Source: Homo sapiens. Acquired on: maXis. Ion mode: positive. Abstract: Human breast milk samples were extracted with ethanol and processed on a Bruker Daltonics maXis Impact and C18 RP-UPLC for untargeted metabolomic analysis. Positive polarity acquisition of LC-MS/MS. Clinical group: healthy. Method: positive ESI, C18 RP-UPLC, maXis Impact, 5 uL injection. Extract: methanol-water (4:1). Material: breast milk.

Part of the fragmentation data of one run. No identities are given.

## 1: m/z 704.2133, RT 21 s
145.0500 3
163.0601 11
272.0648 2
325.1123 4
353.0911 5
362.0965 30
363.0981 3
365.1053 100
366.1094 6

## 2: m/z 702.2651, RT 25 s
145.0492 17
163.0594 42
272.0663 7
281.0721 6
325.1115 16
343.1236 6
353.0915 16
362.0963 100
363.0983 8
365.1048 13

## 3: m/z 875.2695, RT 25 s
353.0922 4
362.0965 100
363.0981 9
364.1013 3
533.1537 15
533.6522 5
534.1509 2

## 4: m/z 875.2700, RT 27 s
353.0916 6
362.0971 100
363.1009 5
364.0963 3
533.1547 11
533.6558 3
534.1577 2

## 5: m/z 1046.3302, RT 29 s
163.0610 12
325.1131 8
343.1257 6
362.0977 100
363.1002 7
364.0899 4
365.1059 20
533.1533 52
533.6558 17
534.1625 9

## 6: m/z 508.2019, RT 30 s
103.0556 7
120.0807 100
121.0846 11
131.0501 7
166.0858 69
167.0926 5
200.0415 4
261.0385 4
353.0895 4
365.1044 21

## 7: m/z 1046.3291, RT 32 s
163.0596 4
325.1134 12
343.1220 6
362.0968 100
363.0973 11
365.1032 20
533.1547 38
533.6572 17
534.1498 4
534.6553 4

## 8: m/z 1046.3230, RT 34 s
163.0604 9
325.1141 11
343.1146 3
353.0884 4
362.0966 100
363.1019 6
365.1042 16
533.1565 38
533.6576 15
534.1598 4

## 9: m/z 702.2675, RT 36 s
145.0494 14
163.0612 41
263.0612 5
272.0653 18
281.0710 8
325.1134 9
353.0903 15
362.0957 100
363.0990 6
365.1051 32

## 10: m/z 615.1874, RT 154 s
204.0434 4
301.0692 23
302.0828 3
337.1044 100
338.1106 30
339.1096 4
410.7953 3
421.9691 3
466.4536 5
487.5108 4

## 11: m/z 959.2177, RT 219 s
152.9858 7
183.1516 16
212.1437 7
243.0172 6
286.1749 100
745.8062 7
783.3718 6
858.3992 9
858.6485 6
912.1796 6

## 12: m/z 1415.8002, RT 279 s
183.1510 70
213.1593 81
226.1223 34
310.2106 100
354.1735 46
423.2950 56
453.2452 43
552.3142 57
1361.0143 33
1414.0377 46

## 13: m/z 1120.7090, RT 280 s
183.1479 57
211.1432 54
226.1188 100
245.1292 33
268.1669 46
318.1416 32
340.1629 34
367.2334 32
410.2406 51
566.3265 42

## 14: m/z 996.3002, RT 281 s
169.0972 42
183.1485 62
198.1251 48
211.1437 51
217.1345 43
226.1192 100
245.1284 47
268.1656 52
340.1621 48
410.2376 66

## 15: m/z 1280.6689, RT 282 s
169.0987 59
183.1482 60
211.1453 56
226.1200 94
268.1666 84
367.2375 53
410.2392 80
566.3343 53
1135.6117 100
1136.1105 56

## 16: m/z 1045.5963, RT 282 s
136.0762 29
183.1503 36
211.1434 61
226.1185 100
245.1298 38
268.1672 43
340.1625 32
410.2356 41
453.2483 31
1038.0436 30

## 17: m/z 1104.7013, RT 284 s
183.1487 63
211.1423 55
226.1186 100
268.1642 49
318.1457 45
410.2434 49
453.2455 42
473.2376 52
1072.0585 52
1072.5558 50

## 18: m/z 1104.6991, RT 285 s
183.1478 57
211.1425 56
226.1190 100
268.1647 46
410.2391 38
453.2471 35
473.2392 39
566.3301 33
1071.5482 33
1072.0613 54

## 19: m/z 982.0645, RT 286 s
136.0753 36
183.1518 35
198.1234 39
211.1450 37
226.1170 100
268.1667 34
410.2457 36
473.2434 49
578.2961 27
776.4607 28

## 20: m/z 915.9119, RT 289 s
120.0809 30
183.1490 61
211.1423 43
226.1188 100
227.1058 27
245.1304 35
282.1805 30
410.2407 29
473.2442 30
566.3280 35

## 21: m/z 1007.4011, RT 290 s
183.1501 40
211.1444 50
226.1180 100
244.1641 47
245.1261 35
340.1605 46
410.2408 49
453.2437 37
473.2347 41
584.3022 46

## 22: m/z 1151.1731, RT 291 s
183.1495 74
211.1439 74
226.1190 100
340.1597 78
410.2414 79
453.2466 64
473.2405 70
566.3265 56
578.2938 47
584.3036 92

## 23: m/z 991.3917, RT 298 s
183.1470 43
211.1445 54
217.1353 22
226.1190 100
227.1209 23
318.1498 19
323.1737 36
436.2587 21
453.2445 23
473.2368 20

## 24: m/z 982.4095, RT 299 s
129.1017 23
183.1497 54
211.1434 47
226.1176 100
309.1554 20
323.1730 34
327.1687 21
354.1776 22
511.2882 22
624.3676 22

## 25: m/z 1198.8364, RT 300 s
183.1488 37
211.1450 35
226.1189 100
327.1706 28
436.2516 50
598.2974 30
624.3692 39
687.3799 80
687.8798 65
688.3815 32

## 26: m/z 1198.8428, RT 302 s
183.1500 36
211.1448 26
226.1198 100
323.1709 42
327.1656 25
436.2536 57
511.2895 32
687.3781 36
687.8774 33
1059.6128 26

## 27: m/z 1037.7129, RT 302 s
169.1331 17
183.1489 41
211.1433 29
226.1186 100
323.1698 17
340.1603 16
354.1764 18
436.2513 17
453.2481 18
697.3746 17

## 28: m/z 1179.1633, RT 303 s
183.1487 29
198.1228 21
211.1437 24
226.1183 100
227.1210 17
341.1823 59
342.1851 19
436.2560 31
511.2841 17
640.3738 17

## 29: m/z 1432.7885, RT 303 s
183.1487 43
211.1431 47
226.1171 100
323.1700 42
436.2501 60
470.2481 39
511.2831 60
624.3715 39
640.3700 36
640.8827 41

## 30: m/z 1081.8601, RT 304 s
183.1491 51
198.1224 23
211.1419 40
226.1165 100
323.1686 31
327.1652 19
436.2496 24
470.2398 19
598.2929 18
624.3699 19

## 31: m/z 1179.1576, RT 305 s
211.1420 21
226.1179 100
227.1211 17
323.1715 18
341.1814 59
342.1839 19
436.2538 28
470.2391 14
533.3094 19
624.3754 14

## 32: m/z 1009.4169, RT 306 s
183.1483 23
198.1257 18
211.1437 31
226.1188 100
226.1548 15
323.1687 19
341.1840 20
436.2549 20
470.2430 16
598.3030 22

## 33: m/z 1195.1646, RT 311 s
183.1496 32
211.1432 35
226.1185 100
268.1301 58
286.1377 39
323.1703 46
381.2130 55
399.2218 45
436.2542 46
1143.6476 29

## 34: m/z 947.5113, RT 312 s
183.1485 45
184.1510 25
197.1290 35
211.1432 75
226.1199 100
227.1239 34
325.2237 20
339.2000 21
453.2575 22
624.3708 20

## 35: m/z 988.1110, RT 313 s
183.1492 62
211.1435 49
226.1183 100
323.1692 26
354.1780 36
436.2551 34
507.2209 26
624.3683 29
640.3704 26
753.4382 24

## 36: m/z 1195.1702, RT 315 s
183.1484 36
211.1436 42
226.1179 100
268.1284 79
286.1396 46
323.1737 44
381.2126 56
399.2231 51
436.2540 47
1059.6143 34

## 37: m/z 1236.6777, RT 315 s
226.1185 95
227.1236 22
268.1296 25
323.1698 33
341.1796 100
342.1810 24
381.2147 27
436.2542 31
887.4828 25
1060.6292 28

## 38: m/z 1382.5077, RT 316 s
226.1186 35
244.1669 35
268.1639 45
410.2405 40
453.2497 35
566.3286 55
578.2909 52
584.3093 38
1363.7299 100
1364.7347 58

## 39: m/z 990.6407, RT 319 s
183.1483 56
198.1267 22
199.1063 20
211.1456 40
226.1181 100
227.1222 20
323.1715 24
354.1798 22
436.2535 32
453.2523 20

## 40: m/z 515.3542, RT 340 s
152.0216 5
167.9896 6
172.9518 6
237.0230 6
265.1327 14
269.1715 100
270.1736 19
270.2066 6
354.7959 6
372.9770 6

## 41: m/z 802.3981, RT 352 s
122.0598 8
220.0363 39
250.0509 9
251.0580 6
337.2739 100
338.2772 24
339.2797 7
430.1144 7
466.1299 6
556.2983 12

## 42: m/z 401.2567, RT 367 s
211.0993 10
229.1119 14
247.0883 2
247.1213 48
248.1261 7
249.1549 6
250.1515 3
265.1315 100
266.1312 5
283.1429 16

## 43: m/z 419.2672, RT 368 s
211.0991 10
229.1099 18
247.1219 56
248.1269 6
265.1320 100
266.1364 5
283.1425 13

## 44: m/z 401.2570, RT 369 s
211.1022 14
229.1111 17
247.1199 55
248.1289 8
249.1506 5
265.1316 100
266.1387 13
283.1430 10
309.1830 5
343.1776 5

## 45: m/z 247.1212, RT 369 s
112.0444 27
124.0909 26
167.0261 33
185.9581 20
191.1429 20
203.9382 19
211.1047 40
229.1103 21
233.0968 25
247.1191 100

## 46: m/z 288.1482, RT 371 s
211.0994 27
228.9722 9
229.1098 20
247.1185 43
249.1547 15
263.0870 9
265.1313 100
266.1314 16
267.1355 10
283.1428 15

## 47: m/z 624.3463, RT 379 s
234.0485 3
331.9534 3
337.2748 8
393.9755 3
413.9762 3
455.9912 3
477.9908 4
540.0076 15
558.0181 4
622.0291 100

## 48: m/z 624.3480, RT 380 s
331.9553 3
337.2751 8
338.2758 2
393.9664 3
455.9842 3
475.9994 3
477.9904 3
540.0087 13
558.0145 3
622.0289 100

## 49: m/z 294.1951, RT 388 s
131.0022 15
149.0143 32
153.0076 12
167.0215 47
185.0285 9
223.0510 38
239.1299 12
240.1313 9
257.1373 26
275.1494 100

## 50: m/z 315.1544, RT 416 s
174.9904 6
239.1304 13
257.1417 18
271.1006 6
275.1514 100
276.1587 9
291.1243 6
293.1629 44
294.1646 8
309.1375 8

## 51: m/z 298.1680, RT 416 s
223.1544 6
239.1319 29
257.1441 28
275.1529 100
276.1533 15
278.1534 5
279.1419 8
283.1397 5
293.1621 37
294.1635 10

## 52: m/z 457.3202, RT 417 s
239.1306 15
257.1410 28
258.1441 3
275.1526 100
276.1550 11
277.1547 2
277.1852 6
293.1637 41
294.1656 7
311.1742 4

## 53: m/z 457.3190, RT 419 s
239.1317 15
257.1423 21
258.1467 3
275.1528 100
276.1578 13
277.1533 3
277.1891 4
293.1639 43
294.1681 6
311.1724 6

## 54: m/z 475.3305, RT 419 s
239.1296 16
257.1429 20
258.1457 4
275.1534 100
276.1557 13
277.1558 2
293.1618 37
294.1674 2
311.1765 4
473.3441 3

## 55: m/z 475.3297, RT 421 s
239.1305 12
256.9929 3
257.1437 23
275.1521 100
275.1992 3
276.1557 16
293.1636 48
294.1656 10
311.1666 3
312.1724 4

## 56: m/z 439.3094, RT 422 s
237.1283 4
239.1318 10
257.1420 20
258.1427 7
275.1537 100
276.1049 5
276.1573 11
293.1630 60
294.1675 4
311.1756 4

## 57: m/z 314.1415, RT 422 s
109.1043 8
116.9721 6
151.0198 7
151.0393 7
239.1295 19
257.1397 20
275.1513 100
276.1548 9
293.1616 38
309.1306 6

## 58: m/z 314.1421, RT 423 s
95.0852 5
110.1023 6
167.0276 5
174.9890 6
239.1312 11
257.1465 23
275.1530 100
276.1608 6
293.1628 41
311.1773 6

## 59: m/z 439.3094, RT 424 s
167.0231 4
239.1350 12
257.1435 12
269.0336 10
275.1526 100
276.1614 19
281.0624 5
293.1634 74
294.1659 12
311.1809 8

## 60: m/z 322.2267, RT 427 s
112.0274 41
119.0043 14
131.0017 29
149.0117 45
167.0226 40
223.0499 56
267.1691 44
285.1703 27
303.1835 100
304.1856 28

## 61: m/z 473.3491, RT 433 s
131.0016 42
149.0133 31
167.0213 40
217.1294 59
223.0490 100
303.1840 81
321.1951 35
322.2248 44
359.2121 57
377.2241 35

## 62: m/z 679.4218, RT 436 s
285.1729 21
303.1833 100
305.1859 9
321.1884 11
341.2025 14
357.2353 10
359.2121 38
377.2257 8
397.1945 7
587.4202 9

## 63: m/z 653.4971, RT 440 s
303.1825 8
325.2343 100
326.2420 24
329.2133 9
333.1732 7
351.2520 93
352.2498 23
363.1067 7
383.0107 8
489.0574 9

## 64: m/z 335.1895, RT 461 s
140.9892 8
156.9784 7
165.0091 15
185.0070 10
189.0069 11
197.0139 7
213.0338 10
317.1772 69
318.1905 14
335.1892 100

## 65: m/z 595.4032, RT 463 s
147.1158 5
179.0319 6
303.1876 9
317.1787 67
318.1826 8
319.1565 15
335.1895 100
336.1880 13
337.1638 7
339.1711 6

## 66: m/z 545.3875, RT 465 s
117.0368 4
206.0754 3
270.1747 3
279.2052 4
317.1801 40
317.2642 3
318.1799 7
319.1872 6
335.1898 100
336.1928 31

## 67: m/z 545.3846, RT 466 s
163.1477 7
179.1826 5
233.0472 5
317.1775 50
318.1845 8
319.1868 7
335.1875 100
336.1909 18
337.2021 9
358.2077 6

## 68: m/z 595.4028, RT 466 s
97.9935 10
113.0641 8
205.0295 7
317.1785 82
318.1849 12
335.1902 100
336.1942 16
337.2096 7
479.2574 8
480.7436 7

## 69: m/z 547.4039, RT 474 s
293.1795 21
294.1779 5
308.9660 7
311.1888 100
312.1938 30
329.2021 74
330.1990 16
331.1998 5
331.2286 11
332.2121 5

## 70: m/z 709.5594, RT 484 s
184.0724 49
239.0592 7
337.1670 7
353.2675 100
354.2668 16
365.0971 7
367.1825 8
379.2809 62
380.2825 9
436.3342 8

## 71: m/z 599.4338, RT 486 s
319.1942 21
320.2004 3
321.2293 2
337.2051 100
338.2060 18
339.2149 3
355.2169 14
356.2216 2

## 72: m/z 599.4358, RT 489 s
297.0514 5
319.1931 24
320.1969 6
337.1107 5
337.2045 100
338.2062 21
343.1980 5
355.2126 18
356.2174 4
357.2402 5

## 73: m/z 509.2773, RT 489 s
132.9960 7
135.0809 6
181.1302 7
189.0021 7
227.0365 8
337.2050 6
341.1683 6
343.1912 7
365.1143 10
509.2784 100

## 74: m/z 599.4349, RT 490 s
229.0882 4
315.0703 3
319.1924 26
320.1970 7
337.2066 100
338.2072 23
339.2127 4
355.2109 18
356.2267 5
359.2195 3

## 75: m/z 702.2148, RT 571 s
184.0753 32
223.0630 46
225.0426 40
285.0107 31
286.0114 24
299.0610 68
355.0701 100
356.0686 54
359.0316 54
371.1001 24

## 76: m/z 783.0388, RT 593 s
117.0919 10
117.1128 9
184.0748 100
203.1299 13
417.2393 14
533.3401 18
591.3710 11
649.3880 8
649.4202 9
650.4352 11

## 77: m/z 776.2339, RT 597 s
223.0644 35
267.0003 18
281.0497 18
285.0069 27
299.0643 42
355.0709 100
356.0716 23
357.0692 17
359.0294 46
371.1026 32

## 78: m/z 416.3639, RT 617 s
105.0724 6
107.0482 7
108.0573 5
150.0671 26
151.0756 100
159.0863 6
177.0882 6
191.1086 16
205.1223 9
416.3659 24

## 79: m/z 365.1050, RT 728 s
97.0394 4
184.0747 8
198.8563 6
200.8588 11
218.8721 14
236.8800 14
256.8623 5
258.8661 5
305.0825 5
365.1062 100
